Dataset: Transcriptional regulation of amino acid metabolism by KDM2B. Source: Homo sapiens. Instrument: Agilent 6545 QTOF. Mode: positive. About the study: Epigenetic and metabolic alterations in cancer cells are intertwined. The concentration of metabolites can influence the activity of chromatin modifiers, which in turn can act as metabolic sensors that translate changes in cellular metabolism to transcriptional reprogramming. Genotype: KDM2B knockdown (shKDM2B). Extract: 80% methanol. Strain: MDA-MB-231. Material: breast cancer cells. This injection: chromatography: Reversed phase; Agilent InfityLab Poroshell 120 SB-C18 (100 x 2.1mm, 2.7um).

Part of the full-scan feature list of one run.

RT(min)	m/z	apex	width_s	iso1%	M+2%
18.23	735.6344	1.4e5	29	-	-
18.24	456.4669	1.3e6	26	-	-
18.24	441.4112	1.2e6	58	25	-
18.24	349.2575	5.9e5	17	-	-
18.24	365.2695	3.0e5	49	-	-
18.24	981.7977	2.5e5	43	-	-
18.24	388.3411	2.2e5	6	-	-
18.25	108.0809	1.8e5	189	-	-
18.25	107.0524	1.7e5	45	-	-
18.25	590.5578	1.5e5	47	-	-
18.25	311.2935	1.4e5	12	-	-
18.26	403.2500	7.9e5	8	21	-
18.26	551.4860	2.3e5	15	-	-
18.26	521.3725	1.5e5	6	-	-
18.28	459.3004	3.8e5	7	32	-
18.28	355.2512	2.4e5	8	-	-
18.28	489.3120	2.0e5	6	-	-
18.28	412.2497	1.7e5	7	-	-
18.28	407.2776	1.5e5	4	-	-
18.28	369.2297	1.4e5	7	-	-
18.29	414.2504	1.5e5	7	-	-
18.30	371.2237	2.8e5	4	-	-
18.30	284.2942	1.7e5	26	-	-
18.31	658.5246	3.4e5	13	-	-
18.31	625.3812	1.9e5	10	-	-
18.32	550.6277	1.9e5	10	-	-
18.33	297.2776	5.1e5	6	18	-
18.33	297.0819	1.4e5	8	-	-
18.36	270.2783	3.7e5	6	-	-
18.38	283.2624	1.0e6	6	19	-
18.38	328.3196	2.0e5	7	-	-
18.40	162.0056	1.5e5	155	-	-
18.42	199.0104	6.0e5	209	-	-
18.42	121.9871	3.4e5	242	-	-
18.42	532.4391	3.3e5	20	-	-
18.43	547.3977	5.6e5	17	-	-
18.43	408.3671	1.7e5	8	-	-
18.45	129.9794	3.9e5	9	-	-
18.45	308.2940	3.6e5	6	25	-
18.46	452.3936	2.2e5	6	-	-
18.47	153.0047	5.2e5	47	-	-
18.49	103.0068	5.1e5	37	-	-
18.51	177.0065	7.7e5	35	-	-
18.51	125.9860	5.5e5	36	-	-
18.52	122.9748	3.7e5	3	-	-
18.54	374.3253	3.7e5	8	35	-
18.54	213.1841	2.4e5	9	-	-
18.57	195.0173	1.7e5	85	-	-
18.58	120.9792	1.0e6	194	-	-
18.58	190.0380	2.4e5	31	-	-
18.58	246.9432	1.7e5	24	-	-
18.59	136.0614	2.4e5	13	-	-
18.59	278.9695	1.8e5	19	-	-
18.62	130.9874	3.4e5	208	-	-
18.62	138.9829	2.4e5	22	-	-
18.64	179.0630	1.4e6	25	11	-
18.64	112.1121	1.8e5	64	-	-
18.65	136.0211	3.4e5	13	-	-
18.66	294.9411	3.6e5	39	-	-
18.66	144.9803	2.1e5	30	-	-
18.67	84.9600	7.9e5	44	-	-
18.67	168.9797	7.2e5	226	-	-
18.67	83.0607	1.7e5	36	-	-
18.68	174.9749	4.8e5	30	-	-
18.69	112.9997	1.9e5	51	-	-
18.71	172.1518	8.1e5	39	-	-
18.72	104.0755	4.0e5	16	-	-
18.74	327.0073	5.4e5	33	-	-
18.74	94.0653	3.0e5	230	-	-
18.75	176.0927	2.4e5	30	-	-
18.77	172.9782	7.4e5	26	-	-
18.77	177.9799	6.1e5	275	-	-
18.77	329.0036	5.3e5	32	-	-
18.77	131.9611	3.9e5	89	-	-
18.79	136.0614	3.2e5	72	-	-
18.79	213.1590	2.3e5	31	-	-
18.79	331.0007	1.7e5	30	-	-
18.81	262.9150	3.9e5	52	-	-
18.82	128.9794	2.5e5	33	-	-
18.84	131.1539	9.6e5	24	-	-
18.85	126.9813	5.6e5	32	-	-
18.85	219.1850	1.7e5	6	-	-
18.87	129.1384	2.1e5	17	-	-
18.89	171.9784	3.2e5	18	-	-
18.90	141.0497	3.0e5	31	-	-
18.91	192.9789	6.3e5	62	-	-
18.91	218.1645	2.6e5	30	-	-
18.92	160.0051	8.4e5	64	-	-
18.92	192.0080	7.4e5	42	-	-
18.92	143.1539	4.7e5	26	-	-
18.94	197.0099	1.2e6	57	5	-
18.94	231.1848	1.5e5	32	-	-
18.95	205.9870	7.5e5	65	-	-
18.96	139.0540	3.7e5	34	-	-
18.97	186.9812	3.3e5	60	-	-
18.97	119.9807	1.5e5	21	-	-
18.99	399.1289	2.7e5	24	-	-
18.99	398.8777	2.2e5	21	-	-
19.00	117.1385	4.5e5	26	-	-
19.00	239.9918	1.9e5	49	-	-
